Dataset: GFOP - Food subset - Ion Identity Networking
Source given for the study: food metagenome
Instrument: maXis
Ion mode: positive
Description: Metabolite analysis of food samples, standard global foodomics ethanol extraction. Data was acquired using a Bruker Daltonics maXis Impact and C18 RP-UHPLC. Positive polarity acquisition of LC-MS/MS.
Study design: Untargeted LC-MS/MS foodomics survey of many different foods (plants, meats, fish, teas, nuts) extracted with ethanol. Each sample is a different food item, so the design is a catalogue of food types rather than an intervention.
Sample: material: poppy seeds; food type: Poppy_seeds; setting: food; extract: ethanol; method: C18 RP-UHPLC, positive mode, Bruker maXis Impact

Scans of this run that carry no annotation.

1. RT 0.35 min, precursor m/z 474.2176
mass;RelativeIntensity
86.097;0.37
130.086;0.15
132.101;1.00
133.060;0.06
133.104;0.10

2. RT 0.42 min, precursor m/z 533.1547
mass;RelativeIntensity
127.039;0.07
145.050;0.13
170.033;0.08
182.033;0.09
191.038;0.59
192.040;0.04
200.044;0.82
209.049;0.28
218.054;0.04
219.017;0.11
231.018;0.04
249.031;0.05
261.026;0.13
272.065;0.26
279.039;0.25
281.069;1.00
283.066;0.06
291.039;0.09
321.049;0.08
362.096;0.27
399.081;0.21
441.090;0.12

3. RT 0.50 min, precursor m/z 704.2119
mass;RelativeIntensity
145.049;0.09
163.062;0.12
185.042;0.07
191.036;0.05
200.044;0.07
203.053;0.10
272.066;0.06
281.069;0.26
362.099;0.29
365.105;1.00
366.110;0.09

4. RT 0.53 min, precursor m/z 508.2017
mass;RelativeIntensity
120.080;0.75
121.085;0.12
127.040;0.04
166.053;0.04
166.085;1.00
167.089;0.15
219.019;0.07
237.026;0.04
261.026;0.06
291.044;0.04
321.044;0.06

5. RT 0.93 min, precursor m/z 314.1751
mass;RelativeIntensity
105.032;0.03
149.060;0.09
161.059;0.03
181.062;0.04
183.079;0.04
185.058;0.02
187.074;0.03
199.074;0.06
211.073;0.03
215.105;0.11
223.080;0.03
225.093;0.04
241.084;0.04
241.125;0.03
243.104;0.04
269.123;0.03
314.175;1.00

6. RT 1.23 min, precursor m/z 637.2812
mass;RelativeIntensity
300.158;1.00
301.162;0.17
322.142;0.16
323.142;0.05
337.103;0.14
338.127;0.47
339.133;0.10

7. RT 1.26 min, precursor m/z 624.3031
mass;RelativeIntensity
322.141;1.00
323.144;0.23
622.029;0.19

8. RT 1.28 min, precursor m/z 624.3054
mass;RelativeIntensity
322.141;1.00
323.144;0.22
622.029;0.24

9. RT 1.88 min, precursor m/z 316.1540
mass;RelativeIntensity
105.034;0.11
149.059;0.22
165.069;0.05
183.080;0.12
193.065;0.09
197.059;0.05
199.073;0.25
200.080;0.10
201.087;0.05
211.077;0.07
225.087;0.17
239.072;0.05
241.112;0.05
243.102;0.29
286.158;0.05
298.143;0.07
299.119;0.05
299.149;0.07
314.140;1.00
316.150;0.36

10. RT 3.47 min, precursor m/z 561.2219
mass;RelativeIntensity
213.042;0.10
231.053;0.37
249.064;0.83
250.068;0.05
387.132;1.00
388.136;0.18
405.143;0.05

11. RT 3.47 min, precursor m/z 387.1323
mass;RelativeIntensity
140.067;0.08
193.037;0.05
195.031;0.08
213.042;0.28
231.053;1.00
232.057;0.14
233.057;0.04
249.064;0.89
250.064;0.08
267.077;0.05

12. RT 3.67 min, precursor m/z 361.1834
mass;RelativeIntensity
131.049;0.05
137.059;0.44
151.039;0.17
151.073;0.12
163.076;0.09
177.055;0.05
189.090;0.05
190.088;0.06
205.108;0.06
227.105;0.04
265.086;0.04
313.143;0.05
315.122;1.00
316.126;0.27
328.157;0.06

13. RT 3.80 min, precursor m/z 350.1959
mass;RelativeIntensity
137.060;0.07
143.049;0.18
149.055;0.12
160.075;0.11
161.057;0.36
162.064;0.06
163.062;0.07
164.070;0.37
176.067;0.06
178.086;1.00
179.090;0.12
194.083;0.06
247.085;0.05
332.187;0.08
350.196;0.08

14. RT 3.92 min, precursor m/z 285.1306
mass;RelativeIntensity
95.087;0.11
109.102;0.06
155.104;0.09
227.060;0.07
229.090;0.06
231.080;0.08
245.065;0.17
246.073;0.06
249.062;0.05
249.089;0.05
250.212;0.05
257.094;0.11
263.080;0.10
268.225;0.58
269.227;0.11
270.172;0.05
285.130;1.00

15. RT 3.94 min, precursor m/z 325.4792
mass;RelativeIntensity
191.084;0.09
206.071;0.15
209.095;0.10
218.073;0.27
221.096;0.75
222.066;0.11
223.075;0.11
234.067;0.18
235.074;0.13
237.089;0.32
239.070;0.27
249.090;0.45
250.095;0.12
251.070;1.00
252.075;0.30
253.085;0.44
254.091;0.21
266.093;0.60
267.099;0.22
268.108;0.35
269.115;0.11
281.116;0.38

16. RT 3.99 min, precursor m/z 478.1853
mass;RelativeIntensity
144.014;0.34
153.088;0.63
162.020;0.33
164.071;0.73
171.104;0.81
179.047;0.68
203.075;0.69
210.095;0.36
228.104;0.44
233.058;0.41
241.104;0.38
246.117;0.70
255.120;0.31
269.140;0.30
289.096;0.31
331.133;0.48
357.117;0.62
403.155;0.32
416.148;0.54
417.157;0.30
475.186;1.00
476.185;0.38

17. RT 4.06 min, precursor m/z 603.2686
mass;RelativeIntensity
227.059;0.06
245.069;0.24
263.079;0.58
264.083;0.06
281.090;0.05
415.164;1.00
416.167;0.20
433.174;0.05

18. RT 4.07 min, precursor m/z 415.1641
mass;RelativeIntensity
209.046;0.05
227.059;0.32
245.069;0.91
246.074;0.07
263.079;1.00
264.082;0.13
281.089;0.08
415.161;0.07

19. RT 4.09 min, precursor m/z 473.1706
mass;RelativeIntensity
162.055;0.77
163.057;0.07
225.091;0.15
245.067;0.06
253.086;0.27
263.081;0.16
285.182;0.06
301.096;0.06
382.109;0.25
383.114;0.23
384.115;0.08
385.134;0.05
386.134;0.07
398.104;0.06
399.109;0.35
400.113;0.13
414.134;1.00
415.136;0.35
416.147;0.17
445.177;0.40
446.179;0.18
473.175;0.07

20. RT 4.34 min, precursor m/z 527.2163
mass;RelativeIntensity
275.075;0.05
283.086;0.20
301.096;1.00
302.098;0.06
319.105;0.21
320.107;0.06
508.325;0.06
525.288;0.06
527.214;0.05

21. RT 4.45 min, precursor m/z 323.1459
mass;RelativeIntensity
122.061;0.11
136.078;0.04
149.083;0.04
178.123;0.10
179.127;0.08
204.138;0.05
206.112;0.06
220.129;0.05
260.195;0.08
288.197;0.27
289.196;0.06
304.189;0.05
306.206;1.00
307.209;0.28
323.146;0.74

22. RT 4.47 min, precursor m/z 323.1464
mass;RelativeIntensity
122.061;0.13
136.074;0.07
148.079;0.04
149.086;0.06
161.091;0.04
178.121;0.08
179.130;0.10
204.138;0.05
281.068;0.05
288.197;0.31
289.197;0.11
299.075;0.11
306.207;1.00
307.210;0.12
317.097;0.07
323.146;0.45

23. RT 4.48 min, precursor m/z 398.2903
mass;RelativeIntensity
96.080;0.06
194.153;0.08
196.171;0.07
225.102;0.05
243.103;0.06
248.167;0.06
268.193;0.07
277.096;0.06
362.280;0.07
398.289;1.00

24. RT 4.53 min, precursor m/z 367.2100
mass;RelativeIntensity
184.093;0.06
247.085;0.11
277.098;0.11
365.196;0.32
367.210;1.00

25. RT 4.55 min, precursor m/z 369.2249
mass;RelativeIntensity
247.082;0.03
259.089;0.04
277.100;0.03
299.087;0.03
367.208;0.22
369.224;1.00

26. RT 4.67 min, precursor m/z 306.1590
mass;RelativeIntensity
107.089;0.06
149.120;0.06
165.116;0.09
171.016;0.04
178.124;0.09
186.130;0.04
189.147;0.05
247.075;0.05
255.092;0.04
257.107;0.15
262.214;0.10
264.235;0.06
272.199;0.15
283.091;0.11
288.198;0.06
290.212;1.00
291.212;0.19
292.197;0.06
292.228;0.14
301.091;0.12
304.225;0.07

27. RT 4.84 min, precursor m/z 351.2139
mass;RelativeIntensity
316.189;0.12
332.221;0.06
334.197;0.08
349.200;0.06
351.214;1.00

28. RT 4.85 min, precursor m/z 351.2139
mass;RelativeIntensity
121.065;0.10
270.179;0.05
288.192;0.08
304.190;0.06
316.189;0.20
317.191;0.06
322.202;0.06
334.202;0.18
349.204;0.07
351.213;1.00

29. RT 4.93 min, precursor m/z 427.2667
mass;RelativeIntensity
118.085;0.06
121.102;0.03
229.083;0.04
425.251;0.52
427.266;1.00

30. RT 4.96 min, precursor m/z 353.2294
mass;RelativeIntensity
259.079;0.03
301.097;0.03
316.191;0.03
334.202;0.03
351.215;0.16
353.230;1.00
